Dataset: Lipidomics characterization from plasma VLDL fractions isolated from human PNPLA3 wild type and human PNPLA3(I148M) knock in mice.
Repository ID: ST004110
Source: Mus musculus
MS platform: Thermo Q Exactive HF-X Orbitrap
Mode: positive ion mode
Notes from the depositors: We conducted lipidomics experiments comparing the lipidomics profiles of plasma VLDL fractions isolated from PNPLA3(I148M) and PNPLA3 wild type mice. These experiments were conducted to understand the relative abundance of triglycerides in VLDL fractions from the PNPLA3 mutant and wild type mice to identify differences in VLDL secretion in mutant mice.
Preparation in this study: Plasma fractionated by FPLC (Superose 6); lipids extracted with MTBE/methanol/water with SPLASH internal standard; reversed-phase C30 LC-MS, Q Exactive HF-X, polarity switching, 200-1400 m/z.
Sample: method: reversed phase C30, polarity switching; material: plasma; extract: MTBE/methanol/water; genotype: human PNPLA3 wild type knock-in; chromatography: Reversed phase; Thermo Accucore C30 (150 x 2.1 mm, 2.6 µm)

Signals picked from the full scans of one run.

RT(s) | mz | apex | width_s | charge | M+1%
876 | 966.9172 | 2.0e6 | 17 | - | -
876 | 961.8913 | 1.4e6 | 18 | 1 | 65
876 | 1007.9423 | 1.6e6 | 18 | - | -
879 | 550.6286 | 1.5e7 | 9 | 1 | 43
885 | 786.6011 | 3.7e7 | 12 | 1 | 45
905 | 758.2224 | 4.2e6 | 8 | 1 | 73
910 | 812.6166 | 3.3e6 | 12 | - | -
913 | 813.6201 | 1.6e6 | 14 | - | -
941 | 1011.9069 | 2.7e6 | 16 | 1 | 73
941 | 636.5562 | 1.5e6 | 7 | 1 | 42
942 | 1033.8889 | 2.0e6 | 13 | 1 | 76
942 | 641.5981 | 1.7e6 | 37 | - | -
949 | 605.5994 | 1.3e6 | 155 | - | -
951 | 663.5801 | 2.3e6 | 38 | - | -
960 | 788.6166 | 4.4e6 | 11 | 1 | 49
960 | 535.5020 | 1.6e6 | 320 | - | -
960 | 811.6689 | 1.5e6 | 11 | 1 | 56
962 | 610.5405 | 3.3e6 | 7 | 1 | 42
962 | 605.5849 | 2.1e6 | 5 | 1 | 35
971 | 505.5093 | 2.7e6 | 339 | - | -
973 | 587.5497 | 1.5e6 | 42 | - | -
974 | 832.2412 | 4.6e6 | 8 | 1 | 80
977 | 565.5670 | 1.8e6 | 43 | - | -
992 | 648.5717 | 1.6e6 | 24 | 1 | 52
1004 | 708.6099 | 3.5e6 | 229 | - | -
1014 | 707.6066 | 7.3e6 | 230 | - | -
1019 | 906.2600 | 5.9e6 | 10 | 1 | 86
1024 | 669.6295 | 1.5e7 | 15 | - | -
1024 | 686.6564 | 9.8e6 | 15 | - | -
1026 | 670.6328 | 7.4e6 | 15 | 1 | 64
1026 | 813.6848 | 5.7e6 | 10 | 1 | 50
1026 | 757.6933 | 5.3e6 | 16 | 1 | 59
1027 | 691.6115 | 1.7e7 | 16 | 1 | 52
1027 | 649.6607 | 6.9e6 | 15 | 1 | 45
1027 | 687.6598 | 4.5e6 | 15 | - | -
1027 | 729.6879 | 2.6e6 | 15 | 1 | 54
1027 | 713.6671 | 1.9e6 | 15 | 1 | 30
1030 | 939.8492 | 5.0e6 | 7 | 1 | 71
1030 | 961.8314 | 4.2e6 | 7 | 1 | 65
1030 | 919.8805 | 1.7e6 | 7 | 1 | 62
1032 | 577.5681 | 2.5e6 | 209 | - | -
1037 | 578.5712 | 1.3e6 | 158 | - | -
1040 | 787.6683 | 2.3e6 | 10 | 1 | 53
1046 | 615.5809 | 1.2e6 | 18 | - | -
1047 | 593.5982 | 1.4e6 | 18 | - | -
1050 | 327.2503 | 2.4e6 | 381 | - | -
1058 | 980.2791 | 9.3e6 | 6 | 1 | 97
1059 | 564.5335 | 1.8e6 | 96 | - | -
1059 | 209.1761 | 1.7e6 | 746 | - | -
1061 | 961.8316 | 8.7e6 | 7 | 1 | 63
1061 | 939.8496 | 8.6e6 | 7 | 1 | 65
1062 | 919.8811 | 1.9e6 | 7 | 1 | 68
1067 | 676.6032 | 2.6e6 | 12 | 1 | 50
1068 | 965.8652 | 1.6e6 | 7 | 1 | 73
1068 | 987.8465 | 1.4e6 | 7 | 1 | 70
1074 | 563.5333 | 4.0e6 | 163 | - | -
1077 | 225.1709 | 4.7e6 | 853 | - | -
1078 | 534.5442 | 1.5e6 | 159 | - | -
1079 | 967.8808 | 4.2e7 | 6 | 1 | 70
1079 | 989.8624 | 2.6e7 | 7 | 1 | 71
1079 | 1055.9445 | 5.7e6 | 6 | 1 | 69
1079 | 984.9106 | 4.7e6 | 5 | 1 | 75
1079 | 1011.9178 | 2.4e6 | 6 | 1 | 79
1079 | 1051.9493 | 1.4e6 | 6 | - | -
1080 | 947.9119 | 1.3e7 | 6 | 1 | 66
1080 | 1052.9488 | 1.7e6 | 6 | 1 | 51
1080 | 1026.9356 | 1.7e6 | 7 | 1 | 103
1080 | 1142.0183 | 1.4e6 | 6 | 1 | 80
1083 | 533.5408 | 3.4e6 | 169 | - | -
1084 | 985.8834 | 1.4e6 | 24 | - | -
1089 | 984.8773 | 2.3e6 | 26 | - | -
1089 | 714.6882 | 1.5e6 | 8 | 1 | 55
1090 | 1054.2977 | 9.5e6 | 5 | 1 | 96
1090 | 719.6433 | 2.3e6 | 8 | 1 | 45
1090 | 697.6612 | 1.9e6 | 9 | 1 | 53
1098 | 408.3084 | 1.2e6 | 227 | - | -
1104 | 705.7232 | 1.5e6 | 6 | 1 | 57
1106 | 815.7000 | 1.5e6 | 10 | 1 | 49
1110 | 1052.9483 | 2.5e6 | 5 | 1 | 63
1111 | 967.8807 | 7.3e7 | 5 | 1 | 69
1111 | 989.8624 | 4.1e7 | 6 | 1 | 74
1111 | 947.9119 | 1.6e7 | 6 | 1 | 69
1111 | 984.9107 | 9.3e6 | 5 | 1 | 73
1111 | 1055.9445 | 8.6e6 | 5 | 1 | 72
1111 | 1011.9178 | 3.7e6 | 7 | 1 | 89
1111 | 1026.9330 | 2.6e6 | 7 | 1 | 90
1111 | 1051.9490 | 2.0e6 | 5 | - | -
1111 | 1142.0177 | 1.8e6 | 5 | 1 | 77
1111 | 1025.9339 | 1.6e6 | 5 | - | -
1114 | 1266.1320 | 2.1e7 | 6 | 1 | 92
1114 | 1283.1587 | 8.8e6 | 6 | 1 | 83
1115 | 1288.1136 | 1.2e7 | 6 | 1 | 91
1115 | 1246.1631 | 5.6e6 | 6 | 1 | 92
1115 | 1354.1964 | 2.5e6 | 6 | 1 | 84
1116 | 1128.3168 | 6.7e6 | 5 | 1 | 109
1120 | 605.5998 | 2.8e6 | 185 | - | -
1120 | 1006.8608 | 1.6e6 | 254 | - | -
1121 | 536.5230 | 2.0e6 | 102 | - | -
1122 | 995.9121 | 1.4e6 | 7 | 1 | 82
1129 | 343.1725 | 2.0e6 | 379 | - | -
1138 | 1202.3355 | 5.8e6 | 5 | 1 | 118
1142 | 606.6029 | 1.4e6 | 160 | - | -
1151 | 699.5975 | 4.1e6 | 7 | 1 | 53
1151 | 721.5810 | 3.2e6 | 9 | 1 | 47
1151 | 732.6174 | 1.5e6 | 6 | 1 | 50
1153 | 995.9116 | 2.9e6 | 6 | 1 | 71
1153 | 1017.8935 | 2.2e6 | 6 | 1 | 73
1157 | 1277.3553 | 5.0e6 | 5 | 1 | 116
1157 | 1276.3545 | 3.9e6 | 6 | - | -
1159 | 591.5646 | 4.6e6 | 114 | 1 | 39
1159 | 531.5251 | 1.3e6 | 134 | - | -
1164 | 966.7548 | 1.8e6 | 6 | 1 | 69
1168 | 561.5720 | 3.6e6 | 140 | - | -
1173 | 562.5753 | 1.5e6 | 96 | - | -
1174 | 1351.3741 | 3.7e6 | 6 | 1 | 109
1174 | 1350.3737 | 2.7e6 | 5 | - | -
1176 | 947.7111 | 1.2e6 | 7 | 1 | 63
1177 | 942.7551 | 5.8e6 | 6 | 1 | 67
1178 | 992.7708 | 5.0e6 | 6 | 1 | 77
1182 | 816.7082 | 1.2e6 | 13 | 1 | 68
1184 | 564.5558 | 1.8e6 | 80 | 1 | 48
1188 | 790.6883 | 1.4e6 | 29 | 1 | 41
1190 | 968.7706 | 9.8e6 | 6 | 1 | 70
1190 | 1424.3916 | 2.0e6 | 5 | 1 | 141
1190 | 973.7260 | 1.3e6 | 6 | 1 | 68
1194 | 868.7393 | 8.6e6 | 9 | 1 | 63
1194 | 873.6946 | 1.6e6 | 9 | 1 | 62
1195 | 892.7394 | 4.1e6 | 7 | 1 | 66
1196 | 918.7551 | 1.5e7 | 8 | 1 | 65
1196 | 923.7106 | 2.3e6 | 8 | 1 | 68
1197 | 989.7929 | 1.2e6 | 7 | 1 | 64
1198 | 942.7546 | 2.3e6 | 6 | 1 | 55
1199 | 899.7104 | 2.4e6 | 15 | 1 | 69
1200 | 894.7549 | 1.6e7 | 15 | 1 | 65
1200 | 965.7919 | 1.4e6 | 7 | - | -
1201 | 1015.8080 | 2.8e6 | 5 | 1 | 69
1202 | 944.7708 | 4.1e7 | 6 | 1 | 69
1202 | 949.7259 | 4.6e6 | 6 | 1 | 80
1203 | 271.1514 | 2.5e6 | 381 | - | -
1203 | 1498.4104 | 1.5e6 | 5 | 1 | 123
1208 | 994.7861 | 4.6e6 | 6 | 1 | 74
1208 | 634.6342 | 1.6e6 | 101 | - | -
1209 | 868.7392 | 9.3e6 | 8 | 1 | 64
1209 | 873.6947 | 1.5e6 | 7 | 1 | 66
1210 | 918.7550 | 7.8e6 | 7 | 1 | 57
1210 | 842.7235 | 2.8e6 | 7 | 1 | 66
1211 | 968.7705 | 1.0e7 | 5 | 1 | 67
1211 | 633.6312 | 2.8e6 | 144 | - | -
1213 | 818.7233 | 6.5e6 | 10 | 1 | 66
1214 | 906.7549 | 2.1e6 | 6 | 1 | 64
1214 | 932.7698 | 1.2e6 | 7 | 1 | 63
1215 | 1250.1372 | 2.8e6 | 6 | 1 | 81
1216 | 792.7077 | 3.8e6 | 9 | 1 | 59
1216 | 1267.1627 | 1.2e6 | 6 | 1 | 94
1218 | 849.6942 | 2.2e6 | 17 | 1 | 63
1218 | 844.7390 | 1.7e7 | 17 | 1 | 61
1219 | 870.7548 | 6.7e7 | 8 | 1 | 62
1219 | 875.7103 | 7.3e6 | 8 | 1 | 61
1219 | 880.7176 | 5.6e6 | 6 | 1 | 65
1219 | 941.7917 | 4.6e6 | 8 | 1 | 62
1219 | 863.6913 | 2.1e6 | 6 | 1 | 65
1219 | 1222.1058 | 1.3e6 | 7 | 1 | 75
1219 | 573.4876 | 1.2e6 | 7 | 1 | 40
1220 | 970.7857 | 1.2e7 | 7 | 1 | 65
1220 | 545.5406 | 1.4e6 | 58 | - | -
1221 | 894.7549 | 3.8e7 | 10 | 1 | 62
1221 | 899.7103 | 3.8e6 | 5 | 1 | 65
1221 | 965.7922 | 2.1e6 | 6 | 1 | 71
1222 | 944.7703 | 1.5e7 | 6 | 1 | 65
1222 | 620.5953 | 2.2e6 | 32 | - | -
1224 | 896.7701 | 9.5e7 | 10 | 1 | 65
1224 | 901.7252 | 8.8e6 | 10 | 1 | 66
1224 | 599.5033 | 2.0e6 | 9 | 1 | 43
1224 | 967.8071 | 6.7e6 | 10 | 1 | 59
1224 | 619.5959 | 4.6e6 | 51 | - | -
1224 | 1565.4137 | 2.3e6 | 6 | 1 | 118
1224 | 1548.3872 | 1.7e6 | 7 | 1 | 118
1226 | 882.7552 | 1.9e6 | 5 | 1 | 65
1228 | 868.7393 | 3.6e6 | 6 | 1 | 74
1230 | 951.7417 | 6.6e6 | 6 | 1 | 67
1231 | 946.7861 | 1.0e8 | 6 | 1 | 68
1231 | 1017.8235 | 6.2e6 | 5 | 1 | 66
1231 | 875.7103 | 5.9e6 | 9 | 1 | 53
1231 | 231.1088 | 4.6e6 | 491 | 1 | 8
1231 | 832.7390 | 3.1e6 | 8 | 1 | 65
1231 | 931.9160 | 2.4e6 | 5 | 1 | 68
1231 | 601.5195 | 1.4e6 | 4 | 1 | 55
1231 | 870.7549 | 8.0e7 | 6 | 1 | 61
1231 | 968.9137 | 6.0e6 | 6 | 1 | 68
1231 | 941.7914 | 5.0e6 | 7 | 1 | 59
1231 | 951.8849 | 4.5e6 | 6 | 1 | 68
1231 | 1250.1370 | 2.4e6 | 6 | 1 | 90
1231 | 908.7706 | 2.3e6 | 13 | 1 | 65
1231 | 1267.1630 | 2.1e6 | 4 | 1 | 89
1231 | 1039.9495 | 1.8e6 | 5 | 1 | 70
1231 | 230.1945 | 1.6e6 | 5 | 2 | 29
1231 | 963.8143 | 1.3e6 | 7 | 1 | 61
1232 | 920.7706 | 2.2e8 | 6 | 1 | 67
1232 | 991.8075 | 1.3e7 | 6 | 1 | 70
1232 | 925.7256 | 1.3e7 | 7 | 1 | 59
1232 | 575.5033 | 3.1e6 | 6 | 1 | 44
1232 | 230.1870 | 2.0e6 | 6 | - | -
1232 | 941.7021 | 1.8e6 | 6 | 1 | 57
1232 | 230.4379 | 1.2e6 | 6 | - | -
1234 | 806.7232 | 1.9e6 | 15 | 1 | 50
1235 | 884.7706 | 6.3e6 | 7 | 1 | 62
1235 | 972.8012 | 3.3e6 | 10 | 1 | 98
1236 | 858.7549 | 8.3e6 | 7 | 1 | 66
1239 | 844.7392 | 4.0e6 | 7 | 1 | 56
1239 | 592.5878 | 1.6e6 | 41 | - | -
1241 | 922.7862 | 8.9e7 | 9 | 1 | 66
1241 | 927.7413 | 6.2e6 | 8 | 1 | 63
1241 | 934.7863 | 2.2e6 | 13 | - | -
1242 | 993.8233 | 5.3e6 | 8 | 1 | 63
1243 | 896.7706 | 1.6e8 | 6 | 1 | 65
1243 | 949.8042 | 1.1e7 | 6 | 1 | 39
1243 | 901.7256 | 1.1e7 | 6 | 1 | 64
1243 | 967.8075 | 8.5e6 | 6 | 1 | 59
1243 | 908.7704 | 3.8e6 | 6 | 1 | 62
1243 | 661.6619 | 3.3e6 | 113 | - | -
1243 | 224.1873 | 1.5e6 | 6 | - | -
1244 | 794.7232 | 5.0e6 | 9 | 1 | 56
1244 | 559.5561 | 2.0e6 | 49 | - | -
1244 | 998.8170 | 1.3e6 | 9 | - | -
1245 | 1250.1368 | 5.4e6 | 6 | 1 | 85
1245 | 589.6031 | 4.0e6 | 87 | 1 | 52
1245 | 882.7546 | 2.4e6 | 6 | 1 | 57
1245 | 1230.1669 | 2.1e6 | 4 | 1 | 76
1245 | 217.1045 | 1.7e6 | 469 | - | -
1245 | 1272.1181 | 1.6e6 | 6 | 1 | 104
1246 | 1267.1633 | 2.7e6 | 6 | 1 | 87
1246 | 662.6648 | 2.0e6 | 108 | - | -
1246 | 867.6843 | 1.3e6 | 4 | 1 | 79
1247 | 851.7100 | 1.1e7 | 6 | 1 | 58
1247 | 917.7914 | 9.7e6 | 6 | 1 | 62
1247 | 573.4877 | 4.7e6 | 8 | 1 | 39
1247 | 549.4875 | 3.0e6 | 6 | 1 | 41
1247 | 211.6837 | 1.7e6 | 7 | - | -
1248 | 846.7550 | 1.7e8 | 6 | 1 | 62
1248 | 820.7390 | 2.0e7 | 12 | 1 | 60
1248 | 211.6900 | 1.3e6 | 8 | - | -
1248 | 891.7756 | 1.3e6 | 7 | - | -
1249 | 825.6945 | 1.7e6 | 12 | 1 | 55
1250 | 410.3476 | 2.5e6 | 450 | - | -
1250 | 935.7896 | 1.7e6 | 14 | - | -
1251 | 898.7860 | 3.8e8 | 6 | 1 | 66
1251 | 969.8233 | 2.2e7 | 6 | 1 | 68
1251 | 903.7411 | 2.0e7 | 5 | 1 | 60
1251 | 601.5190 | 7.3e6 | 6 | 1 | 56
1251 | 224.6910 | 3.2e6 | 6 | 2 | 29
1251 | 224.6981 | 2.9e6 | 6 | - | -
1251 | 941.8265 | 2.3e6 | 7 | 1 | 64
1251 | 224.9418 | 2.1e6 | 5 | - | -
1251 | 224.9488 | 1.9e6 | 6 | - | -
1251 | 965.8280 | 1.8e6 | 6 | 1 | 85
1251 | 899.6847 | 1.7e6 | 3 | - | -
1251 | 919.7148 | 1.6e6 | 9 | 1 | 87
1251 | 881.7588 | 1.4e6 | 8 | - | -
1251 | 928.7980 | 2.5e6 | 7 | - | -
1251 | 954.8131 | 1.5e6 | 6 | 1 | 70
1252 | 575.5033 | 1.4e7 | 7 | 1 | 40
1252 | 599.5033 | 1.1e7 | 7 | 1 | 44
1252 | 218.1943 | 5.3e6 | 6 | 2 | 20
1252 | 366.3212 | 4.2e6 | 385 | - | -
1252 | 218.4450 | 3.1e6 | 6 | - | -
1252 | 1727.5053 | 2.2e6 | 6 | 1 | 112
1252 | 1753.5221 | 2.1e6 | 5 | 1 | 139
1252 | 224.8518 | 1.5e6 | 8 | - | -
1252 | 1733.4667 | 1.3e6 | 4 | - | -
1253 | 872.7708 | 6.4e8 | 6 | 1 | 60
1253 | 943.8076 | 3.6e7 | 6 | 1 | 67
1253 | 877.7255 | 3.0e7 | 8 | 1 | 64
1253 | 218.1875 | 5.8e6 | 7 | 2 | 18
1253 | 915.8139 | 4.0e6 | 6 | 1 | 58
1253 | 855.7444 | 3.7e6 | 6 | 1 | 58
1253 | 893.6999 | 3.6e6 | 7 | 1 | 53
1253 | 940.8163 | 2.6e6 | 6 | - | -
1253 | 939.8106 | 2.5e6 | 8 | - | -
1253 | 914.8177 | 2.1e6 | 6 | - | -
1254 | 218.4382 | 3.5e6 | 7 | - | -
1254 | 666.6585 | 2.0e6 | 321 | - | -
1254 | 929.8003 | 1.9e6 | 10 | - | -
1255 | 858.7554 | 1.6e6 | 6 | - | -
1255 | 377.3259 | 1.3e6 | 228 | - | -
1257 | 948.8020 | 4.9e7 | 7 | 1 | 72
1257 | 972.8009 | 6.4e6 | 6 | 1 | 78
1257 | 1019.8397 | 3.0e6 | 8 | 1 | 61
1257 | 953.7572 | 2.6e6 | 8 | 1 | 64
1257 | 683.6065 | 3.8e6 | 16 | 1 | 63
1257 | 705.5835 | 1.5e6 | 6 | 1 | 57
1258 | 922.7866 | 2.1e8 | 6 | 1 | 66
1258 | 993.8235 | 1.2e7 | 6 | 1 | 68
1258 | 927.7415 | 1.1e7 | 6 | 1 | 64
1258 | 700.6293 | 7.2e6 | 7 | - | -
1258 | 910.7864 | 3.5e6 | 7 | 1 | 71
1258 | 577.5189 | 3.4e6 | 6 | 1 | 37
1258 | 230.6912 | 2.0e6 | 6 | - | -
1258 | 230.6986 | 1.4e6 | 5 | - | -
1258 | 230.9421 | 1.3e6 | 6 | - | -
1258 | 815.7820 | 1.3e6 | 4 | 1 | 54
1258 | 943.7199 | 1.2e6 | 6 | 1 | 92
1259 | 808.7393 | 2.4e6 | 13 | 1 | 57
1261 | 896.7708 | 4.9e7 | 5 | 1 | 60
1261 | 886.7864 | 1.8e7 | 6 | 1 | 65
1261 | 851.6799 | 1.0e7 | 6 | 1 | 55
1261 | 974.8170 | 8.2e6 | 6 | 1 | 83
1261 | 901.7259 | 3.0e6 | 5 | 1 | 72
1261 | 1282.9019 | 3.0e6 | 6 | 1 | 92
1261 | 967.8070 | 2.4e6 | 5 | 1 | 71
1261 | 891.7413 | 1.4e6 | 6 | 1 | 61
1261 | 406.3102 | 1.3e6 | 6 | - | -
1262 | 860.7707 | 2.8e7 | 6 | 1 | 60
1262 | 931.8085 | 1.6e6 | 5 | 1 | 57
1262 | 782.7232 | 1.2e6 | 5 | - | -
1263 | 865.7262 | 2.2e6 | 5 | 1 | 64
1265 | 953.7573 | 1.7e6 | 5 | - | -
1266 | 912.8018 | 2.4e6 | 7 | 1 | 73
1267 | 929.7570 | 4.3e6 | 7 | 1 | 76
1267 | 995.8393 | 3.7e6 | 9 | 1 | 72
1268 | 898.7864 | 1.4e8 | 6 | 1 | 66
1268 | 924.8017 | 7.3e7 | 9 | 1 | 68
1268 | 950.8152 | 1.6e7 | 12 | 1 | 69
1268 | 903.7414 | 9.7e6 | 5 | 1 | 64
1268 | 969.8236 | 7.0e6 | 6 | 1 | 69
1268 | 690.6962 | 1.7e6 | 126 | - | -
1268 | 977.8341 | 1.5e6 | 10 | 1 | 37
1268 | 224.6913 | 1.3e6 | 5 | - | -
1270 | 943.8077 | 1.8e6 | 4 | - | -
1270 | 877.7254 | 1.4e6 | 5 | - | -
1271 | 872.7707 | 3.0e7 | 6 | 1 | 59
1271 | 245.1244 | 5.5e6 | 572 | 1 | 11
1271 | 900.8365 | 2.8e7 | 3 | 1 | 54
1271 | 872.8409 | 4.0e6 | 4 | 1 | 46
1271 | 850.7282 | 3.9e6 | 4 | 1 | 33
1271 | 899.8299 | 1.8e6 | 3 | - | -
1271 | 884.8370 | 1.6e6 | 4 | - | -
1271 | 896.8412 | 1.3e6 | 4 | 1 | 71
1272 | 829.7988 | 6.7e8 | 5 | 1 | 56
1272 | 828.7928 | 4.4e7 | 5 | - | -
1272 | 570.5471 | 4.4e7 | 5 | 1 | 32
1272 | 834.7536 | 3.0e7 | 6 | 1 | 56
1272 | 523.4720 | 1.5e7 | 5 | 1 | 37
1272 | 853.7260 | 5.9e6 | 5 | - | -
1272 | 207.4510 | 5.5e6 | 5 | - | -
1272 | 207.4447 | 5.3e6 | 5 | 2 | 16
1272 | 1641.5658 | 4.9e6 | 4 | 1 | 114
1272 | 207.7018 | 3.4e6 | 5 | - | -
1272 | 569.5407 | 3.3e6 | 5 | - | -
1272 | 856.8088 | 3.2e6 | 5 | - | -
1272 | 207.6955 | 3.0e6 | 5 | - | -
1272 | 885.8246 | 2.5e6 | 5 | 1 | 54
1272 | 882.8251 | 2.5e6 | 6 | 1 | 54
1272 | 1646.5198 | 2.2e6 | 3 | 1 | 83
1272 | 833.7462 | 2.1e6 | 5 | - | -
1272 | 871.8444 | 2.1e6 | 5 | - | -
1272 | 1660.5368 | 1.7e6 | 3 | 1 | 127
1272 | 921.8144 | 1.5e6 | 3 | - | -
1272 | 827.7861 | 1.4e6 | 5 | - | -
1272 | 855.7339 | 1.2e6 | 4 | - | -
1273 | 549.4876 | 3.4e6 | 6 | 1 | 43
1273 | 618.6376 | 1.7e6 | 95 | - | -
1273 | 937.8047 | 1.6e6 | 4 | 1 | 51
1273 | 424.3630 | 1.4e6 | 172 | - | -
1274 | 1712.5687 | 2.1e6 | 5 | 1 | 127
1274 | 936.8016 | 1.7e6 | 7 | - | -
1275 | 900.8011 | 3.7e8 | 6 | 1 | 64
1275 | 822.7546 | 2.3e7 | 6 | 1 | 66
1275 | 971.8386 | 2.1e7 | 6 | 1 | 61
1275 | 905.7567 | 1.0e7 | 6 | 1 | 63
1275 | 603.5336 | 4.6e6 | 10 | 1 | 44
1275 | 647.6269 | 3.6e6 | 41 | - | -
1275 | 225.2020 | 3.4e6 | 6 | - | -
1275 | 225.1950 | 3.3e6 | 6 | - | -
1275 | 1686.5501 | 2.8e6 | 3 | 1 | 98
1275 | 225.4527 | 1.9e6 | 5 | - | -
1275 | 718.7271 | 1.7e6 | 125 | - | -
1275 | 668.6171 | 1.4e6 | 130 | - | -
1276 | 681.6507 | 9.1e6 | 399 | - | -
1276 | 438.3789 | 2.9e6 | 555 | - | -
1276 | 225.4459 | 2.3e6 | 7 | - | -
1276 | 666.6020 | 1.4e6 | 54 | - | -
1277 | 601.5187 | 2.4e7 | 7 | 1 | 47
1277 | 577.5188 | 1.6e7 | 7 | 1 | 40
1277 | 1757.5547 | 3.9e6 | 5 | 1 | 118
1277 | 224.8516 | 2.2e6 | 6 | - | -
1277 | 454.3739 | 1.5e6 | 350 | - | -
1277 | 874.7862 | 1.1e9 | 6 | 1 | 60
1277 | 945.8230 | 6.0e7 | 6 | 1 | 70
1277 | 1731.5396 | 1.0e7 | 5 | 1 | 124
1277 | 218.6981 | 9.2e6 | 6 | 2 | 19
1277 | 218.9488 | 5.4e6 | 6 | - | -
1277 | 917.8284 | 5.2e6 | 6 | 1 | 46
1277 | 875.6886 | 4.3e6 | 6 | - | -
1277 | 796.7401 | 4.2e6 | 6 | 1 | 50
1277 | 941.8303 | 3.3e6 | 6 | 1 | 89
1277 | 857.7583 | 2.8e6 | 5 | 1 | 44
1277 | 573.5718 | 1.7e6 | 32 | - | -
1277 | 615.6187 | 1.4e6 | 19 | - | -
1277 | 1032.9014 | 1.3e6 | 6 | - | -
1278 | 879.7409 | 3.1e7 | 8 | 1 | 65
